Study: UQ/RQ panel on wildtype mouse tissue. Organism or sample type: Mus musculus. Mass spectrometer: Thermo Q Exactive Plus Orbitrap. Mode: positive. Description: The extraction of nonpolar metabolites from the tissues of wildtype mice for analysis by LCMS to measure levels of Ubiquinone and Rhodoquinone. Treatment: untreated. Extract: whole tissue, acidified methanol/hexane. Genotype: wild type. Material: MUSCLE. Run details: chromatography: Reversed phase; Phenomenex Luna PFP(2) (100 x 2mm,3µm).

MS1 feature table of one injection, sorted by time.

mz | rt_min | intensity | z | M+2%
983.699 | 4.53 | 3.9e4 | - | -
826.688 | 4.53 | 3.9e4 | - | -
605.539 | 4.53 | 3.8e4 | 1 | -
845.647 | 4.53 | 3.7e4 | - | -
890.782 | 4.53 | 3.4e4 | - | -
742.617 | 4.53 | 3.3e4 | - | -
854.711 | 4.53 | 3.2e4 | - | -
864.605 | 4.53 | 3.1e4 | - | -
904.714 | 4.53 | 3.1e4 | - | -
754.645 | 4.53 | 3.0e4 | - | -
995.680 | 4.53 | 2.8e4 | - | -
813.505 | 4.53 | 2.7e4 | - | -
652.617 | 4.53 | 2.6e4 | - | -
874.628 | 4.53 | 2.4e4 | - | -
695.612 | 4.53 | 2.4e4 | - | -
820.722 | 4.53 | 2.2e4 | - | -
989.720 | 4.53 | 2.1e4 | - | -
877.760 | 4.53 | 2.1e4 | - | -
916.696 | 4.54 | 5.7e4 | - | -
706.517 | 4.54 | 5.5e4 | - | -
954.728 | 4.54 | 5.2e4 | - | -
721.485 | 4.54 | 5.2e4 | - | -
784.659 | 4.54 | 5.2e4 | - | -
840.687 | 4.54 | 5.2e4 | - | -
808.700 | 4.54 | 5.1e4 | 1 | -
632.486 | 4.54 | 4.8e4 | - | -
763.526 | 4.54 | 4.7e4 | - | -
752.645 | 4.54 | 4.5e4 | - | -
952.732 | 4.54 | 4.5e4 | - | -
955.718 | 4.54 | 4.3e4 | - | -
852.739 | 4.54 | 4.2e4 | - | -
879.750 | 4.54 | 4.1e4 | - | -
849.592 | 4.54 | 4.1e4 | 1 | 99
878.762 | 4.54 | 4.0e4 | - | -
797.665 | 4.54 | 4.0e4 | - | -
973.735 | 4.54 | 3.7e4 | - | -
712.583 | 4.54 | 3.7e4 | - | -
694.454 | 4.54 | 3.6e4 | - | -
708.634 | 4.54 | 3.4e4 | - | -
720.538 | 4.54 | 3.3e4 | - | -
876.794 | 4.54 | 3.3e4 | - | -
744.446 | 4.54 | 3.1e4 | - | -
633.513 | 4.54 | 3.1e4 | - | -
646.456 | 4.54 | 3.0e4 | - | -
683.432 | 4.54 | 3.0e4 | - | -
666.629 | 4.54 | 2.9e4 | - | -
862.742 | 4.54 | 2.8e4 | - | -
966.772 | 4.54 | 2.8e4 | - | -
982.280 | 4.54 | 2.8e4 | - | -
640.591 | 4.54 | 2.7e4 | - | -
756.628 | 4.54 | 2.7e4 | - | -
683.546 | 4.54 | 2.3e4 | - | -
669.543 | 4.54 | 2.0e4 | - | -
671.456 | 4.55 | 4.7e4 | - | -
743.613 | 4.55 | 3.8e4 | - | -
777.552 | 4.56 | 4.7e4 | - | -
733.538 | 4.56 | 4.5e4 | - | -
664.596 | 4.56 | 2.5e4 | - | -
751.649 | 4.56 | 2.1e4 | - | -
812.644 | 4.57 | 4.9e4 | - | -
764.677 | 4.57 | 4.4e4 | - | -
732.530 | 4.57 | 3.9e4 | - | -
824.684 | 4.57 | 3.3e4 | - | -
765.660 | 4.57 | 2.2e4 | - | -
704.504 | 4.57 | 2.0e4 | - | -
859.698 | 4.58 | 4.9e4 | - | -
838.646 | 4.58 | 3.8e4 | - | -
706.623 | 4.58 | 3.7e4 | - | -
727.427 | 4.58 | 2.6e4 | - | -
648.581 | 4.58 | 2.0e4 | - | -
960.769 | 4.59 | 4.9e4 | - | -
605.527 | 4.59 | 3.7e4 | - | -
822.725 | 4.59 | 3.7e4 | - | -
720.526 | 4.59 | 2.8e4 | - | -
968.674 | 4.59 | 2.5e4 | - | -
663.584 | 4.59 | 2.2e4 | - | -
661.434 | 4.60 | 5.7e4 | - | -
888.739 | 4.60 | 3.8e4 | - | -
792.543 | 4.60 | 3.2e4 | - | -
668.471 | 4.60 | 3.1e4 | - | -
666.452 | 4.60 | 2.7e4 | - | -
956.711 | 4.60 | 2.3e4 | - | -
790.678 | 4.60 | 2.1e4 | - | -
717.409 | 4.60 | 2.0e4 | - | -
818.597 | 4.61 | 2.2e4 | - | -
734.556 | 4.62 | 4.3e4 | - | -
688.607 | 4.62 | 2.1e4 | 1 | -
642.506 | 4.63 | 2.9e4 | - | -
811.543 | 4.63 | 2.7e4 | - | -
780.694 | 4.63 | 2.5e4 | - | -
852.721 | 4.63 | 2.2e4 | - | -
733.550 | 4.64 | 3.1e4 | - | -
877.601 | 4.64 | 2.5e4 | - | -
799.575 | 4.65 | 4.3e4 | 1 | -
691.501 | 4.65 | 2.8e4 | - | -
689.495 | 4.65 | 2.7e4 | - | -
602.592 | 4.65 | 2.5e4 | - | -
692.485 | 4.65 | 2.2e4 | - | -
746.657 | 4.65 | 2.0e4 | - | -
834.595 | 4.66 | 5.1e4 | - | -
676.614 | 4.66 | 4.3e4 | 1 | -
644.592 | 4.66 | 4.1e4 | 1 | -
618.559 | 4.66 | 4.0e4 | - | -
778.690 | 4.66 | 3.9e4 | - | -
689.506 | 4.66 | 3.4e4 | - | -
795.536 | 4.66 | 3.2e4 | - | -
836.719 | 4.66 | 2.9e4 | - | -
799.565 | 4.67 | 5.5e4 | - | -
662.441 | 4.67 | 5.1e4 | - | -
840.694 | 4.67 | 4.6e4 | - | -
629.599 | 4.67 | 4.3e4 | - | -
767.519 | 4.67 | 3.7e4 | - | -
970.731 | 4.67 | 3.5e4 | - | -
633.421 | 4.67 | 3.1e4 | - | -
639.420 | 4.67 | 2.7e4 | - | -
745.516 | 4.67 | 2.6e4 | - | -
802.616 | 4.67 | 2.5e4 | - | -
854.604 | 4.67 | 2.5e4 | - | -
646.463 | 4.67 | 2.2e4 | - | -
718.409 | 4.67 | 2.1e4 | - | -
902.690 | 4.68 | 5.6e4 | - | -
797.543 | 4.68 | 4.7e4 | - | -
758.474 | 4.68 | 4.6e4 | - | -
961.713 | 4.68 | 4.5e4 | - | -
815.638 | 4.68 | 4.5e4 | - | -
955.738 | 4.68 | 4.4e4 | - | -
734.547 | 4.68 | 3.9e4 | - | -
965.726 | 4.68 | 3.7e4 | - | -
830.626 | 4.68 | 3.6e4 | - | -
880.586 | 4.68 | 3.6e4 | - | -
805.565 | 4.68 | 2.7e4 | - | -
672.527 | 4.68 | 2.5e4 | - | -
778.547 | 4.68 | 2.4e4 | - | -
974.722 | 4.68 | 2.1e4 | - | -
967.661 | 4.69 | 5.5e4 | - | -
753.953 | 4.69 | 5.5e4 | - | -
773.561 | 4.69 | 5.3e4 | - | -
680.724 | 4.69 | 5.1e4 | 1 | -
752.948 | 4.69 | 5.0e4 | - | -
765.381 | 4.69 | 4.2e4 | - | -
862.623 | 4.69 | 3.5e4 | - | -
810.369 | 4.69 | 3.3e4 | - | -
811.350 | 4.69 | 2.2e4 | - | -
849.578 | 4.70 | 4.7e4 | - | -
827.601 | 4.70 | 4.4e4 | - | -
706.494 | 4.70 | 4.4e4 | - | -
845.641 | 4.70 | 4.2e4 | - | -
809.557 | 4.70 | 3.8e4 | 1 | -
807.553 | 4.70 | 2.7e4 | - | -
802.491 | 4.70 | 2.6e4 | - | -
755.569 | 4.70 | 2.5e4 | - | -
823.570 | 4.70 | 2.5e4 | - | -
979.681 | 4.70 | 2.4e4 | - | -
756.348 | 4.70 | 2.4e4 | - | -
760.580 | 4.71 | 5.4e4 | - | -
861.645 | 4.71 | 5.3e4 | - | -
700.409 | 4.71 | 2.8e4 | - | -
702.621 | 4.71 | 2.7e4 | - | -
746.540 | 4.71 | 2.5e4 | - | -
606.407 | 4.71 | 2.4e4 | - | -
859.664 | 4.72 | 4.6e4 | - | -
944.722 | 4.72 | 4.5e4 | - | -
748.535 | 4.72 | 4.0e4 | - | -
734.652 | 4.72 | 3.4e4 | 1 | -
968.654 | 4.72 | 3.2e4 | - | -
637.538 | 4.72 | 2.5e4 | - | -
696.467 | 4.72 | 2.0e4 | - | -
900.676 | 4.74 | 4.5e4 | - | -
605.520 | 4.74 | 4.4e4 | - | -
658.603 | 4.74 | 3.7e4 | - | -
661.452 | 4.74 | 3.4e4 | - | -
840.554 | 4.74 | 2.7e4 | - | -
702.530 | 4.74 | 2.5e4 | - | -
672.536 | 4.74 | 2.2e4 | - | -
677.470 | 4.75 | 5.4e4 | - | -
657.512 | 4.75 | 4.6e4 | - | -
872.723 | 4.75 | 4.4e4 | - | -
942.750 | 4.75 | 4.3e4 | - | -
888.733 | 4.75 | 4.0e4 | - | -
749.527 | 4.75 | 3.9e4 | - | -
631.469 | 4.75 | 3.3e4 | - | -
618.419 | 4.75 | 3.1e4 | - | -
688.402 | 4.75 | 2.8e4 | - | -
676.503 | 4.75 | 2.6e4 | - | -
804.261 | 4.75 | 2.6e4 | 1 | -
890.772 | 4.75 | 2.6e4 | - | -
627.598 | 4.75 | 2.4e4 | - | -
765.510 | 4.75 | 2.2e4 | - | -
719.481 | 4.75 | 2.2e4 | - | -
755.578 | 4.75 | 2.2e4 | - | -
638.621 | 4.75 | 2.1e4 | - | -
768.617 | 4.75 | 2.1e4 | - | -
876.774 | 4.75 | 2.0e4 | - | -
692.643 | 4.75 | 2.0e4 | - | -
903.659 | 4.77 | 5.1e4 | - | -
732.548 | 4.77 | 4.5e4 | - | -
954.734 | 4.77 | 4.4e4 | - | -
629.473 | 4.77 | 4.3e4 | - | -
658.509 | 4.77 | 4.2e4 | - | -
957.723 | 4.77 | 4.1e4 | - | -
733.543 | 4.77 | 3.8e4 | - | -
705.499 | 4.77 | 3.5e4 | - | -
961.724 | 4.77 | 3.4e4 | - | -
728.590 | 4.77 | 3.2e4 | - | -
715.440 | 4.77 | 3.0e4 | - | -
614.481 | 4.77 | 2.6e4 | - | -
646.454 | 4.77 | 2.5e4 | - | -
695.581 | 4.77 | 2.4e4 | - | -
603.445 | 4.77 | 2.3e4 | - | -
754.627 | 4.77 | 2.3e4 | - | -
630.503 | 4.77 | 2.0e4 | - | -
684.565 | 4.77 | 2.0e4 | - | -
771.430 | 4.77 | 2.0e4 | - | -
722.658 | 4.77 | 2.0e4 | - | -
657.511 | 4.78 | 5.3e4 | - | -
624.604 | 4.78 | 4.4e4 | - | -
766.521 | 4.78 | 3.6e4 | - | -
960.730 | 4.78 | 2.8e4 | - | -
862.766 | 4.78 | 2.4e4 | - | -
848.747 | 4.78 | 2.2e4 | - | -
878.753 | 4.78 | 2.2e4 | - | -
749.674 | 4.78 | 2.2e4 | - | -
630.491 | 4.78 | 2.2e4 | - | -
820.729 | 4.78 | 2.0e4 | - | -
636.628 | 4.78 | 2.0e4 | - | -
973.707 | 4.79 | 2.3e4 | - | -
816.674 | 4.79 | 2.2e4 | - | -
839.683 | 4.81 | 3.9e4 | - | -
797.662 | 4.81 | 3.3e4 | - | -
836.736 | 4.81 | 2.6e4 | - | -
668.622 | 4.81 | 2.5e4 | - | -
772.642 | 4.81 | 2.0e4 | - | -
837.583 | 4.82 | 3.8e4 | - | -
674.494 | 4.82 | 3.4e4 | - | -
605.623 | 4.82 | 3.1e4 | - | -
619.526 | 4.82 | 2.9e4 | 1 | -
695.456 | 4.82 | 2.8e4 | - | -
703.528 | 4.82 | 2.4e4 | - | -
744.437 | 4.82 | 2.3e4 | - | -
672.525 | 4.82 | 2.2e4 | - | -
711.436 | 4.82 | 2.1e4 | - | -
993.674 | 4.82 | 2.1e4 | - | -
799.573 | 4.83 | 5.6e4 | - | -
731.543 | 4.83 | 5.4e4 | - | -
602.601 | 4.83 | 4.5e4 | - | -
629.482 | 4.83 | 4.4e4 | - | -
743.416 | 4.83 | 4.2e4 | - | -
847.630 | 4.83 | 4.2e4 | - | -
793.548 | 4.83 | 3.9e4 | - | -
634.649 | 4.83 | 3.9e4 | - | -
651.550 | 4.83 | 3.6e4 | - | -
627.390 | 4.83 | 3.5e4 | - | -
648.626 | 4.83 | 3.0e4 | - | -
600.471 | 4.83 | 3.0e4 | - | -
825.564 | 4.83 | 3.0e4 | - | -
606.626 | 4.83 | 2.7e4 | - | -
716.553 | 4.83 | 2.6e4 | - | -
809.555 | 4.83 | 2.6e4 | - | -
744.592 | 4.83 | 2.4e4 | - | -
804.589 | 4.83 | 2.4e4 | - | -
652.545 | 4.83 | 2.2e4 | - | -
620.594 | 4.83 | 2.1e4 | - | -
904.651 | 4.83 | 2.0e4 | - | -
775.431 | 4.84 | 5.5e4 | - | -
945.716 | 4.84 | 5.4e4 | - | -
837.567 | 4.84 | 5.4e4 | - | -
759.578 | 4.84 | 5.3e4 | - | -
704.640 | 4.84 | 4.8e4 | 1 | -
930.701 | 4.84 | 4.5e4 | - | -
872.762 | 4.84 | 4.3e4 | - | -
732.553 | 4.84 | 4.1e4 | - | -
659.530 | 4.84 | 4.0e4 | - | -
975.750 | 4.84 | 3.8e4 | 1 | -
734.565 | 4.84 | 3.8e4 | - | -
727.484 | 4.84 | 3.8e4 | - | -
607.386 | 4.84 | 3.7e4 | - | -
877.615 | 4.84 | 3.7e4 | 1 | -
890.650 | 4.84 | 3.6e4 | - | -
962.733 | 4.84 | 3.5e4 | - | -
727.410 | 4.84 | 3.5e4 | - | -
743.574 | 4.84 | 3.4e4 | - | -
973.724 | 4.84 | 3.4e4 | - | -
667.408 | 4.84 | 3.4e4 | - | -
798.682 | 4.84 | 3.2e4 | - | -
688.385 | 4.84 | 3.2e4 | - | -
977.713 | 4.84 | 3.2e4 | - | -
956.743 | 4.84 | 3.2e4 | - | -
633.428 | 4.84 | 3.0e4 | - | -
651.443 | 4.84 | 2.5e4 | - | -
656.503 | 4.84 | 2.4e4 | - | -
746.562 | 4.84 | 2.3e4 | - | -
640.354 | 4.84 | 2.3e4 | - | -
990.731 | 4.84 | 2.2e4 | - | -
979.717 | 4.84 | 2.2e4 | - | -
790.672 | 4.85 | 5.2e4 | - | -
764.649 | 4.85 | 4.7e4 | 1 | 32
759.572 | 4.85 | 4.3e4 | - | -
853.590 | 4.85 | 3.7e4 | - | -
981.700 | 4.86 | 2.1e4 | - | -
762.683 | 4.86 | 2.0e4 | - | -
802.615 | 4.87 | 3.2e4 | - | -
916.687 | 4.89 | 3.8e4 | - | -
661.436 | 4.89 | 3.8e4 | - | -
973.738 | 4.89 | 2.7e4 | - | -
755.567 | 4.89 | 2.3e4 | - | -
758.601 | 4.89 | 2.2e4 | - | -
924.746 | 4.90 | 5.5e4 | - | -
814.647 | 4.90 | 5.1e4 | - | -
903.648 | 4.90 | 5.0e4 | - | -
902.679 | 4.90 | 4.7e4 | - | -
607.524 | 4.90 | 4.4e4 | - | -
792.543 | 4.90 | 4.1e4 | - | -
683.381 | 4.90 | 4.1e4 | 1 | -
851.574 | 4.90 | 3.8e4 | - | -
629.486 | 4.90 | 3.5e4 | 1 | -
723.467 | 4.90 | 3.4e4 | - | -
609.359 | 4.90 | 3.3e4 | - | -
877.606 | 4.90 | 3.0e4 | - | -
789.624 | 4.90 | 2.9e4 | - | -
995.689 | 4.90 | 2.8e4 | - | -
968.670 | 4.90 | 2.7e4 | - | -
650.434 | 4.90 | 2.7e4 | - | -
745.512 | 4.90 | 2.6e4 | - | -
821.585 | 4.90 | 2.3e4 | - | -
744.574 | 4.90 | 2.2e4 | - | -
607.530 | 4.91 | 4.2e4 | - | -
686.636 | 4.92 | 2.2e4 | 1 | -
665.569 | 4.92 | 2.2e4 | - | -
873.728 | 4.92 | 2.0e4 | - | -
634.637 | 4.93 | 4.4e4 | 1 | -
829.618 | 4.93 | 3.8e4 | - | -
783.612 | 4.93 | 3.2e4 | - | -
618.422 | 4.93 | 2.5e4 | - | -
718.667 | 4.93 | 2.1e4 | - | -
606.417 | 4.93 | 2.0e4 | - | -
711.554 | 4.94 | 3.6e4 | 1 | -
706.598 | 4.94 | 2.9e4 | - | -
877.745 | 4.94 | 2.9e4 | - | -
701.514 | 4.95 | 4.2e4 | 1 | -
680.585 | 4.95 | 4.0e4 | 1 | -
686.542 | 4.95 | 2.4e4 | - | -
609.598 | 4.96 | 3.1e4 | - | -
747.523 | 4.97 | 5.3e4 | - | -
731.532 | 4.97 | 4.7e4 | - | -
827.602 | 4.97 | 4.4e4 | - | -
753.516 | 4.97 | 4.0e4 | - | -
930.705 | 4.97 | 3.8e4 | - | -
957.715 | 4.97 | 3.7e4 | - | -
833.424 | 4.97 | 3.4e4 | - | -
688.523 | 4.97 | 3.2e4 | - | -
612.356 | 4.97 | 3.1e4 | - | -
733.551 | 4.97 | 2.5e4 | - | -
756.560 | 4.97 | 2.3e4 | - | -
711.424 | 4.97 | 2.3e4 | - | -
795.538 | 4.97 | 2.1e4 | - | -
692.480 | 4.97 | 2.1e4 | - | -
732.425 | 4.97 | 2.0e4 | - | -
903.659 | 4.98 | 4.8e4 | - | -
860.746 | 4.98 | 4.1e4 | - | -
608.587 | 4.98 | 3.2e4 | - | -
834.738 | 4.98 | 3.1e4 | - | -
852.741 | 4.98 | 2.8e4 | - | -
995.674 | 4.98 | 2.3e4 | - | -
838.664 | 4.98 | 2.2e4 | - | -
932.667 | 4.99 | 4.1e4 | - | -
864.616 | 4.99 | 3.9e4 | - | -
703.394 | 4.99 | 3.8e4 | - | -
783.622 | 4.99 | 3.3e4 | - | -
958.702 | 4.99 | 2.6e4 | - | -
810.556 | 4.99 | 2.5e4 | - | -
644.362 | 4.99 | 2.5e4 | - | -
699.506 | 4.99 | 2.4e4 | - | -
826.691 | 4.99 | 2.4e4 | - | -
715.437 | 4.99 | 2.4e4 | - | -
633.420 | 4.99 | 2.4e4 | - | -
726.590 | 4.99 | 2.3e4 | - | -
824.678 | 4.99 | 2.2e4 | - | -
755.557 | 4.99 | 2.0e4 | - | -
788.611 | 5.00 | 4.8e4 | 1 | -
652.640 | 5.00 | 4.1e4 | 1 | 19
642.594 | 5.00 | 2.8e4 | - | -
878.768 | 5.00 | 2.5e4 | - | -
771.628 | 5.01 | 5.3e4 | 1 | -
792.682 | 5.01 | 4.1e4 | - | -
621.544 | 5.01 | 4.0e4 | 1 | -
639.664 | 5.01 | 3.2e4 | - | -
674.632 | 5.01 | 2.9e4 | 1 | -
704.515 | 5.01 | 2.4e4 | - | -
846.627 | 5.01 | 2.1e4 | - | -
766.652 | 5.02 | 3.1e4 | - | -
904.765 | 5.02 | 2.4e4 | - | -
993.668 | 5.02 | 2.1e4 | - | -
656.511 | 5.02 | 2.0e4 | - | -
699.397 | 5.03 | 5.2e4 | - | -
766.533 | 5.03 | 2.7e4 | - | -
802.487 | 5.03 | 2.4e4 | - | -
651.443 | 5.03 | 2.0e4 | - | -
645.454 | 5.04 | 5.6e4 | 1 | -
635.413 | 5.04 | 5.4e4 | - | -
671.456 | 5.04 | 4.7e4 | - | -
